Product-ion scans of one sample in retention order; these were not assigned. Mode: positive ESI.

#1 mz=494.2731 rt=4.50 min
# MZ	I
494.2708	100
491.7585	37
418.8483	38
418.3026	43
408.8188	39
401.8772	43
364.8038	41
330.3804	41
302.1055	40
210.1145	39
209.1117	38
173.0451	38
166.0913	50
155.0965	36
144.0789	36
133.0847	62
124.0802	39
111.0707	37

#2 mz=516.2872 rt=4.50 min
# MZ	I
486.7813	56
473.2324	48
448.8689	43
433.2936	51
430.8608	100
396.4775	55
391.8697	47
389.0261	50
383.0154	45
363.8730	52
333.2156	44
307.1498	53
296.8732	47
238.1170	48
215.1327	44
188.1018	54
177.1115	43
161.0257	43

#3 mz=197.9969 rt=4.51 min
# MZ	I
177.9787	32
176.9678	34
175.9690	32
174.9761	57
158.9697	70
157.9640	33
156.9613	91
152.0514	28
145.9966	39
140.9731	30
138.9563	53
138.9526	100
122.9430	36
120.9518	34
117.1058	42
100.0358	26
97.0287	55
72.9333	42

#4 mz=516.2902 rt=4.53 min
# MZ	I
511.2526	79
477.5027	97
429.3582	73
427.3520	89
406.8652	90
353.9445	100
350.9252	69
299.1789	74
267.1185	82
236.1125	85
201.0877	69
177.1168	69
175.0961	74
165.0617	85
164.1016	79
155.1002	82
144.0751	69
133.0878	100

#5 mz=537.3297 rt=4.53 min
# MZ	I
491.2887	66
480.2381	68
463.3643	68
456.8363	64
446.2666	75
428.1671	75
415.8434	68
383.2180	95
381.8165	73
372.8042	78
359.6744	81
350.8730	76
346.3909	73
326.1538	100
317.9348	78
234.9761	83
194.1681	76
133.0822	71

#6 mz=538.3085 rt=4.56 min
# MZ	I
538.3054	100
535.3171	63
506.9099	63
499.4713	52
497.4849	63
472.9035	53
451.5044	71
435.8664	63
434.1519	57
413.2591	64
403.2240	53
388.7907	65
383.2571	51
340.2651	52
221.1416	71
175.0883	56
133.0858	57
109.0765	65

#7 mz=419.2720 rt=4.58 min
# MZ	I
394.0361	94
363.7820	80
344.2864	73
337.9084	71
336.8664	86
335.9026	73
335.1370	69
321.8867	94
303.1549	71
288.1688	67
280.8632	86
269.1459	67
179.0117	76
162.0910	67
151.0346	82
131.0898	100
115.0773	82
115.0389	88

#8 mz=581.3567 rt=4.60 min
# MZ	I
581.3575	100
579.3075	23
479.3098	19
466.2914	23
448.2580	19
447.8745	23
426.1228	26
425.0019	19
414.2662	23
413.2621	21
411.9319	31
405.2531	19
394.8307	32
369.8396	21
366.1092	20
365.0132	22
249.9758	19
211.1286	22

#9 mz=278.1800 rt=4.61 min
# MZ	I
234.9496	100
230.9267	36
216.9392	66
208.1028	47
198.9568	37
198.9287	42
196.1508	52
182.9684	43
180.9547	52
177.1460	41
170.9569	37
156.9725	44
150.0894	42
131.9801	58
119.0875	36
116.9296	36
107.0776	45
105.0646	39

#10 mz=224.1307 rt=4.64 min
# MZ	I
224.1286	43
222.1371	35
203.0740	28
195.0895	41
194.1015	28
194.0821	100
150.0894	50
145.0553	28
138.9634	59
134.9447	30
130.9485	41
126.9650	28
120.9512	35
116.9725	30
114.9559	27
109.0996	28
103.0523	28
101.9472	36

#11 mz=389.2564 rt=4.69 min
# MZ	I
353.2744	55
339.8868	57
338.8857	60
333.1429	64
329.1602	58
300.8958	63
291.1801	52
290.9187	85
275.8484	57
231.8620	67
223.1469	52
196.1283	56
178.1221	61
177.0955	57
149.0237	100
136.0399	58
112.0883	52
98.0627	61

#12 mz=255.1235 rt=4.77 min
# MZ	I
244.0039	47
241.1395	55
234.9422	45
225.1136	48
216.9431	81
203.0484	42
198.9309	100
198.9108	44
191.9444	52
191.0767	46
184.1034	57
184.0710	45
168.9198	43
164.8929	42
142.9580	48
134.9422	47
127.9501	49
119.0830	45

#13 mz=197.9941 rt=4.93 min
# MZ	I
192.9774	35
186.8987	37
176.9792	33
174.9708	100
169.0769	58
166.0479	34
158.9640	43
157.9567	33
150.1212	33
146.0977	33
143.0725	39
140.9558	40
138.9503	72
130.0709	43
122.9478	38
120.9524	38
118.9334	33
106.9912	47

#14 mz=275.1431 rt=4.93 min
# MZ	I
273.1640	85
257.1771	56
245.1436	62
234.9476	54
231.1446	77
223.1502	52
216.9434	100
215.1154	69
202.9494	67
201.9158	61
175.0936	52
171.0663	65
156.9252	50
145.0986	50
128.0561	54
113.9889	51
93.0760	57
65.0584	56

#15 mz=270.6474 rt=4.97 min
# MZ	I
254.8742	50
244.9433	56
244.1347	60
230.9205	81
222.1283	65
216.0475	60
211.9391	66
210.9319	56
209.9876	73
199.1477	63
199.0690	73
188.0841	74
179.1358	56
139.0043	90
134.0622	100
133.1006	85
128.0515	76

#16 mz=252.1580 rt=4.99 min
# MZ	I
252.1581	17
242.0709	20
234.9506	100
219.9060	17
216.9262	25
215.1035	16
193.9241	19
183.0598	24
181.0349	17
158.9236	21
154.9862	19
154.0534	17
133.9723	21
117.9822	16
111.0833	24
105.0686	18
105.0318	27
95.0838	19

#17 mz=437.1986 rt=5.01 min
# MZ	I
437.1931	100
407.2188	16
352.0860	21
346.3800	23
339.8871	21
339.8578	17
331.8692	16
296.9111	18
286.1215	18
263.8531	22
243.0631	22
212.9575	19
209.1032	18
205.1301	16
176.0325	16
123.0272	24
114.0504	21
100.0597	15

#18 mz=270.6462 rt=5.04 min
# MZ	I
253.1442	47
252.7656	60
244.1318	59
235.1319	58
225.1049	48
217.1080	50
208.0281	48
190.1454	56
185.0989	55
173.9550	61
165.0081	50
149.1472	55
148.0166	48
142.0672	45
124.1136	51
123.1222	57
119.0810	51
107.0838	100

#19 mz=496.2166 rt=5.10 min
# MZ	I
465.1396	35
378.9489	33
353.1598	35
339.1019	35
336.1394	45
335.1394	55
316.1307	35
311.1287	34
257.0761	34
250.1171	32
242.1149	33
169.1035	32
154.0459	40
149.0377	35
145.0611	38
144.0610	100
116.0722	35
98.0568	39

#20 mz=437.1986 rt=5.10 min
# MZ	I
418.2983	73
395.2971	85
348.8995	63
347.2099	63
340.1987	69
337.6776	100
319.3736	66
292.8876	74
277.1657	68
273.1541	63
262.8673	60
211.1457	74
210.1029	76
209.0970	61
185.0922	77
127.0959	69
127.0353	92
106.0050	63

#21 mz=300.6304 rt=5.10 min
# MZ	I
265.1311	46
263.1707	54
262.9221	49
256.1964	47
255.1895	84
255.1251	49
251.9115	49
245.1308	56
244.2403	48
241.0591	85
240.9108	100
239.0822	64
211.1168	56
209.1202	45
195.9527	57
178.1194	44
127.1094	48
96.0430	46

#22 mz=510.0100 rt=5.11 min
# MZ	I
508.3130	46
482.6924	47
461.7587	61
456.2469	100
452.4180	45
449.8307	47
433.6995	60
424.8380	56
416.1232	45
407.1340	67
393.8500	62
386.0479	47
367.8055	48
366.2611	48
341.1944	58
287.0916	56
240.0928	49
129.1009	52

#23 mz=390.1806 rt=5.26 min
# MZ	I
388.3055	100
359.2140	31
356.8788	34
355.1800	43
330.2103	57
305.9753	35
299.1203	34
298.1675	30
291.0715	32
277.1791	29
261.1244	40
205.1388	34
189.0927	48
175.1198	29
174.1255	35
173.0608	36
170.0289	38
144.0613	45

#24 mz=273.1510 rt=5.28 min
# MZ	I
271.1872	35
244.1315	100
235.1211	56
235.0309	37
227.1369	38
224.1262	41
222.1344	65
214.1396	39
213.1372	34
201.1723	38
201.0791	39
195.1177	35
188.9148	37
181.0964	34
169.0874	34
105.0699	38

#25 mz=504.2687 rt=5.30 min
# MZ	I
504.2617	100
502.2421	8
486.7552	9
486.2606	16
479.2617	10
448.2368	10
443.4791	8
437.1909	8
418.2010	12
408.1431	9
386.1852	8
352.9642	8
279.0281	8
277.1395	9
265.1346	8
239.1379	8
157.9741	9
129.0920	9

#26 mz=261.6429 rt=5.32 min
# MZ	I
253.1960	80
244.2250	58
244.1255	100
230.2556	72
223.1516	59
217.1021	62
203.1280	80
199.1413	59
197.0774	67
192.0163	75
166.0965	75
108.0851	65

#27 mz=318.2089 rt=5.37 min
# MZ	I
318.2042	100
278.1077	43
265.0729	36
262.1611	37
217.0697	36
209.8203	38
203.0711	41
197.7736	47
195.0819	60
194.0764	72
182.0755	36
181.0715	65
180.0640	38
164.9236	56
144.0884	37
139.0559	38
138.0835	37
135.0527	36

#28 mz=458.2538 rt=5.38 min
# MZ	I
415.2766	27
414.2529	69
372.0628	29
364.1577	29
356.1881	29
355.1841	100
337.1825	41
328.1915	29
327.1754	27
287.1254	27
278.1940	27
270.1852	30
199.0858	27
184.0873	27
183.0921	32
132.0898	30
119.0896	27
109.1014	32

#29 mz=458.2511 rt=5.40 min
# MZ	I
415.2529	52
414.2612	27
397.2274	29
371.1682	26
358.9090	37
357.1786	26
356.1829	82
355.1797	100
350.8735	26
293.1880	28
279.8969	25
239.1597	28
239.0027	26
222.0692	35
203.0603	27
181.0458	31
158.0668	25
137.0425	25

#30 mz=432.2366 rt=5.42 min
# MZ	I
351.8884	43
347.3219	37
342.8773	36
342.2142	34
333.8611	35
330.1692	55
329.1695	100
323.1023	32
319.3423	39
312.1589	68
310.8556	35
301.1830	36
279.2113	40
271.1864	38
247.0203	37
133.1008	36
126.0392	34
119.0789	35

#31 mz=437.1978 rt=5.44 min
# MZ	I
359.8821	78
343.0907	84
333.1067	84
332.1991	78
328.8735	96
313.1405	82
310.2098	96
299.8576	82
278.1908	92
276.1661	76
265.0147	100
239.0886	82
238.8886	92
207.0559	80
201.0200	76
184.1009	78
175.0092	88
163.1061	78

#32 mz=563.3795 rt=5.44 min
# MZ	I
563.3743	100
481.3642	14
477.4724	11
470.3315	15
456.3217	12
451.1787	12
428.8594	12
419.2314	15
403.9597	11
364.0705	11
357.0858	14
348.4129	13
332.1121	12
319.1392	14
297.2060	11
276.9340	15
176.0377	13
159.0943	12

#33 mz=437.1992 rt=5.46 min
# MZ	I
437.1955	100
435.2769	16
435.1980	16
417.2332	22
371.9827	18
332.1855	17
323.1344	18
303.1378	21
278.1827	18
259.1888	15
255.0461	18
246.2263	21
246.1076	17
240.9329	19
238.1234	18
192.1268	16
178.1171	16
170.8216	15

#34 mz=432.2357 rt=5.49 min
# MZ	I
388.2350	24
373.6887	22
373.2195	22
355.1476	29
345.1619	33
331.1753	28
330.1651	49
329.1660	100
301.1319	31
277.8058	26
264.0855	28
244.1667	58
240.9264	22
185.1177	23
184.1089	37
171.0999	24
162.0351	24
138.9785	26

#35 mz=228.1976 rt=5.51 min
# MZ	I
217.0470	26
215.0510	29
203.1166	27
201.0792	25
185.1231	35
172.1056	68
171.1019	100
156.9735	40
156.1705	28
155.0878	31
132.0601	29
125.9521	26
119.0874	53
116.1109	28
111.9704	28
109.1001	29
99.9164	32
95.0837	49

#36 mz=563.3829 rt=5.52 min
# MZ	I
563.3771	100
560.3532	41
486.1185	32
474.6797	28
473.1891	31
442.7750	29
437.3219	29
366.2195	24
338.1425	30
304.1537	24
302.8706	35
301.2378	28
298.1985	27
286.1516	28
283.1125	24
279.1624	25
271.0497	32
105.1012	30

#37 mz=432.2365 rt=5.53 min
# MZ	I
390.2688	62
390.0359	40
388.2385	91
384.3490	39
332.1811	54
329.2238	39
329.1667	100
261.1310	37
233.0761	38
217.0485	40
205.1301	40
203.9771	42
186.1185	40
183.0707	39
164.0073	39
153.0472	40
125.0556	46
113.0155	48

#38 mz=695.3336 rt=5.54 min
# MZ	I
695.3258	100
656.7090	25
580.7839	23
564.2722	25
533.7734	21
494.3511	23
449.2572	29
438.2026	22
437.2472	20
437.1949	74
383.0545	23
363.1749	25
342.1992	20
335.1917	26
310.1048	25
279.0913	19
277.1097	21
161.1168	27

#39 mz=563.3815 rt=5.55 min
# MZ	I
563.3768	100
561.3606	27
558.0812	29
450.4308	27
444.9349	30
442.9051	35
411.0516	32
390.9957	30
381.9995	27
365.1653	29
313.1300	29
304.1087	33
286.0507	26
283.0825	30
275.1153	29
274.0961	29
225.1497	27
192.1322	27

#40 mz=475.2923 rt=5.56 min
# MZ	I
436.8019	87
433.2610	74
429.2701	73
417.1825	86
394.3997	81
392.4454	74
381.4356	71
375.1794	73
373.2542	82
365.1842	71
352.2018	77
344.9182	81
247.0795	100
219.0627	73
218.9360	76
200.0532	74
193.1073	81
150.0919	77

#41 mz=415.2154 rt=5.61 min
# MZ	I
396.1685	37
368.8793	41
335.8843	46
330.0947	38
322.3832	33
312.0566	44
310.2098	34
282.9117	36
280.0964	34
239.1409	38
233.0952	36
225.1412	36
199.1308	35
197.0745	35
154.0535	78
135.1129	37
133.0651	34
119.0841	100

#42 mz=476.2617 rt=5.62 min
# MZ	I
433.2650	52
432.2665	59
409.8015	46
399.8337	43
373.1926	100
365.1538	42
355.3165	41
315.9081	48
307.1569	46
301.9188	51
261.0505	44
251.1814	58
250.1763	57
217.1021	41
185.1259	42
143.1010	50
127.0277	41
95.0605	48

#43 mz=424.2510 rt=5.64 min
# MZ	I
424.2477	39
362.1738	22
332.2134	26
322.9085	22
310.9603	27
286.8960	23
268.9432	23
263.1223	23
261.2036	57
260.2018	100
250.1770	26
232.9088	22
185.0959	27
149.0911	22
148.0697	26
147.0449	23
137.8427	30
123.0453	53

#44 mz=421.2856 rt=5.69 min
# MZ	I
386.2357	44
377.3373	50
376.0432	46
359.2440	47
348.9665	49
335.1823	58
310.1325	48
296.9485	44
272.8483	46
264.1533	39
262.2521	100
240.8830	49
222.1400	41
209.1087	45
204.1191	43
196.1032	63
133.0559	48
94.0868	45

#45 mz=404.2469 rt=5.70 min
# MZ	I
404.2411	89
313.2068	14
304.8687	17
301.1331	17
292.0533	15
286.1990	21
261.1995	28
260.1985	100
244.0659	13
230.1408	19
146.0525	34
145.0502	54
130.0751	13
125.0976	14
124.0313	15
110.0576	15
109.0991	15
108.0875	15

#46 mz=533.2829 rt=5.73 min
# MZ	I
469.3692	73
453.0026	73
452.7950	78
445.7914	92
445.5267	78
430.0307	83
428.4142	71
388.3589	80
366.8519	76
353.6561	80
335.1805	71
313.1756	71
289.9350	80
250.1109	100
209.0858	73
173.0189	81
164.9185	73
155.9939	76

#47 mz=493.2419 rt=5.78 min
# MZ	I
491.2742	29
415.0245	27
355.1797	27
269.1952	25
263.1434	83
241.9412	27
241.0287	30
231.0938	49
223.0640	27
222.0604	30
189.0711	24
185.0895	100
159.0644	24
144.0629	81
137.0472	25
123.0781	24
123.0396	28
101.0518	24

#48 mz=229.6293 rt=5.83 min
# MZ	I
204.1050	67
202.0287	60
201.1329	64
185.0651	65
183.1218	66
162.0402	66
149.1010	60
147.1147	62
147.0278	59
143.0224	100
141.0759	69
131.0943	60
131.0776	61
129.0354	60
127.0297	86
126.0236	99
111.0792	60
102.0948	66

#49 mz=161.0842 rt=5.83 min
# MZ	I
157.0024	45
155.0333	39
152.9486	44
142.0102	43
138.0649	45
138.0191	100
131.0842	42
129.0621	48
124.0515	58
119.0809	40
118.0709	38
117.0695	45
116.9683	40
115.9630	46
115.0538	37
113.0239	45
97.9926	50
91.0554	46

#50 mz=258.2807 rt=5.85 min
# MZ	I
220.9642	49
212.9189	54
200.9299	51
197.1110	56
148.1063	58
147.1051	100
134.1015	58
133.1076	70
133.0889	61
133.0617	49
131.0420	67
130.9691	53
123.0736	62
119.0854	62
116.9835	48
107.0818	47
105.0703	66
101.0118	48

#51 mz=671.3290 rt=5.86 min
# MZ	I
671.3330	90
555.1043	37
542.7881	41
444.1420	40
437.1948	100
369.3423	40
276.8217	40
275.2101	62
257.1841	53
229.0131	34
216.1823	36
215.1778	64
213.1649	42
163.0616	43
161.1295	58
147.1172	61
145.0531	36
97.0661	34

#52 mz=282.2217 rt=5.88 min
# MZ	I
282.2209	100
232.9367	30
218.8598	31
215.1506	28
211.9047	46
198.9149	33
197.1181	37
193.0108	30
187.8961	30
184.1066	59
177.0668	29
169.1013	33
150.0336	30
148.9603	40
129.0718	33
125.0913	28
119.0724	32
105.0708	37

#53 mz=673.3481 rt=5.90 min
# MZ	I
535.8774	31
493.2943	34
437.1954	100
261.2205	72
259.2054	51
257.1846	55
229.1922	51
227.2483	32
212.1509	32
183.1139	49
175.1426	32
163.0607	43
145.1034	31
145.0515	62
135.1153	52
135.0621	34
123.1244	39
119.0854	36

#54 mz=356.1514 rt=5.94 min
# MZ	I
313.1469	43
311.0658	32
298.1465	30
293.0501	39
275.1174	100
275.0417	30
228.0515	35
219.0477	52
219.0172	37
203.1024	48
194.0929	95
182.0298	39
173.0056	39
158.9925	38
156.0316	70
147.0293	41
130.9984	34
119.0829	38

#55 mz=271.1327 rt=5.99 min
# MZ	I
215.0800	34
211.1399	27
207.0271	25
201.0784	100
200.9408	41
184.1088	27
169.0931	31
166.0810	31
156.0634	36
154.0805	24
149.0596	29
148.9381	34
140.9163	31
136.0840	28
133.1028	31
131.0874	27
130.9985	27
130.0480	29

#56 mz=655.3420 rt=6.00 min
# MZ	I
571.2767	26
533.2625	29
455.1701	33
438.1967	63
437.1926	100
391.0543	29
382.1470	32
317.1295	26
199.0970	30
185.1338	29
183.0597	27
163.0577	24
159.1017	24
157.9839	24
131.0737	25
130.0571	24
103.0482	29
98.0647	26

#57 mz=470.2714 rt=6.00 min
# MZ	I
467.2713	37
453.3414	35
411.2691	35
302.8669	34
298.9859	42
282.9884	33
276.8742	33
269.0836	36
241.0159	34
233.0911	34
231.1926	52
213.1287	38
206.8267	33
184.0686	100
143.1628	33
117.0780	33
109.1034	39
104.1097	72

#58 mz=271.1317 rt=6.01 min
# MZ	I
238.0242	43
221.0894	45
215.9415	46
209.0823	46
198.9617	39
198.1246	60
184.1111	40
183.9410	40
167.0105	44
158.1922	100
142.9934	46
133.1002	50
130.8934	42
118.8396	56
114.9680	47
105.0652	68
92.0779	42
61.8916	38

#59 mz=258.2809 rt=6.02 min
# MZ	I
252.9545	33
232.9508	33
201.9291	36
198.9308	43
179.0260	30
176.8938	40
173.0394	32
166.8124	33
163.1336	30
133.0893	100
132.0849	30
128.1074	30
115.9583	31
112.9981	37
112.0438	47
107.0855	38
99.0426	42
71.9556	47

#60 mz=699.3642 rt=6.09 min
# MZ	I
697.3369	71
637.8270	32
601.7217	32
597.8444	30
568.2899	41
547.0355	38
540.9724	30
514.7702	29
474.1909	31
438.1933	41
437.1928	100
333.2709	29
282.2230	30
245.1377	36
243.1379	35
209.1553	32
169.1273	29
133.0986	31

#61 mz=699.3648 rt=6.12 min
# MZ	I
697.3320	37
589.0157	20
585.0707	23
467.1945	22
453.1979	26
438.1979	28
437.2473	24
437.1902	100
431.6878	24
388.0024	22
382.2253	23
358.1776	28
281.1101	23
279.1047	20
227.9449	20
208.1143	33
141.0630	21
107.9672	21

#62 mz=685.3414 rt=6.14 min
# MZ	I
682.4230	5
681.4617	5
559.8545	6
553.7768	5
543.1580	5
491.7957	5
439.3176	5
439.1941	12
438.2611	6
438.1944	32
437.2576	7
437.1913	100
433.4673	6
404.0753	5
350.1647	5
328.7829	5
293.1738	6
285.9325	5

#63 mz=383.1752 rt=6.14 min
# MZ	I
342.1214	32
302.1445	100
295.1093	34
293.0475	30
271.1266	80
239.1376	38
237.0552	32
235.0094	30
221.1238	36
183.0516	41
182.0324	34
178.1273	34
175.0643	37
165.0922	45
156.0410	46
147.0228	30
133.0660	38
107.0919	36

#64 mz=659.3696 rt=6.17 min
# MZ	I
656.3970	20
561.3720	21
534.5501	26
439.1966	37
438.1911	22
437.1943	100
423.2754	24
362.9240	26
334.3754	25
319.2384	20
307.1251	24
275.1281	20
233.1305	26
196.0724	22
181.0374	20
149.1318	27
142.0527	22
119.1003	22

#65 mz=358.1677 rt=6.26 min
# MZ	I
358.1631	51
349.1636	33
317.1732	32
311.0641	36
293.0570	63
281.0998	24
279.1476	27
277.1378	100
275.1211	23
252.0632	30
228.1190	28
228.0552	31
219.0537	25
196.1117	51
191.0417	26
131.0020	32
121.1059	26
110.1099	23

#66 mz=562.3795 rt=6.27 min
# MZ	I
562.3723	100
506.3047	16
424.8209	17
398.2390	17
365.1725	18
358.6709	17
277.1426	20
276.1163	17
271.1167	19
267.0013	17
264.9530	16
233.1914	16
165.1691	16
134.1175	15
132.1004	25
131.0851	40
122.0730	16
104.1064	59

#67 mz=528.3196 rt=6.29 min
# MZ	I
428.4221	42
303.2099	42
298.1741	44
296.1052	47
275.1215	100
257.1860	42
231.1713	41
215.1821	52
183.0569	46
180.9008	45
173.1313	43
173.0842	44
171.1206	42
161.1381	46
156.0310	47
153.0814	49
146.0662	44
91.0591	77

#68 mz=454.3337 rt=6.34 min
# MZ	I
451.1827	19
353.9856	20
342.2615	19
337.1595	28
293.1637	20
223.0918	27
207.1360	19
205.1338	22
191.9362	25
184.0719	89
166.0615	18
165.0386	26
164.0862	30
129.0964	18
124.0780	21
119.0961	19
116.0680	26
104.1067	100

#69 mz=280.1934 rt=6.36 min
# MZ	I
278.1742	20
250.1496	22
224.1243	100
210.9666	20
195.0903	21
194.0766	20
180.9572	22
171.0244	20
161.9591	26
161.0232	21
159.1169	20
152.0490	24
149.0207	58
121.0263	20
112.9879	30
110.9722	23
105.0699	23
94.0637	23

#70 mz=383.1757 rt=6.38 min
# MZ	I
345.2733	16
331.2168	21
312.0707	16
302.1439	37
295.1508	20
293.0536	21
271.1278	100
256.2202	17
235.1288	16
233.0488	16
228.0591	17
221.1199	27
219.0421	16
161.1370	17
156.0414	19
147.0314	17
145.1033	16
131.0009	16

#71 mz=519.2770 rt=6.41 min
# MZ	I
307.1254	7
301.1428	7
295.1506	7
291.1633	8
276.1528	6
275.1283	7
273.1359	11
273.0950	7
272.1319	20
271.1281	100
267.1217	7
264.1501	7
250.1424	7
184.0710	23
177.0055	8
173.7948	6
123.0381	7
105.0522	7

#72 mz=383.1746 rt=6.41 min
# MZ	I
381.1245	35
374.2776	30
367.1926	35
345.2286	34
345.0585	28
323.1571	27
319.1995	28
302.1399	94
272.1337	49
271.1299	100
237.0598	27
228.0556	29
221.1220	60
191.1071	27
175.1171	28
171.1077	28
156.0354	51
131.0865	29

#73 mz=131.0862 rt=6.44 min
# MZ	I
131.0851	19
129.0696	21
129.0618	17
129.0526	26
128.0606	21
116.0593	14
115.0511	100
113.9589	18
104.0610	16
102.0444	28

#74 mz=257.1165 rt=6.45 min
# MZ	I
232.9817	45
231.8923	27
221.0911	28
190.9612	29
184.1098	63
172.1101	51
171.1044	100
158.0966	29
154.9440	30
150.8828	28
145.1008	31
136.9297	33
127.9726	32
119.0808	35
118.9214	26
117.0708	28
105.0706	29
66.9894	35

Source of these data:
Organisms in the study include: Acropora, Porites
Instrument: maXis
Study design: Coral holobionts on remote reef islands were sampled along transects across the interface with competing algae or other corals. Samples A to E run from coral, through the interaction zone, into the competitor. The study tests how self versus non-self interactions change the coral metabolome.
Sample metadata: transect sample: A; setting: Flint island; material: coral or algae tissue disc; extract: 70% methanol; method: maXis qTOF positive mode
Title: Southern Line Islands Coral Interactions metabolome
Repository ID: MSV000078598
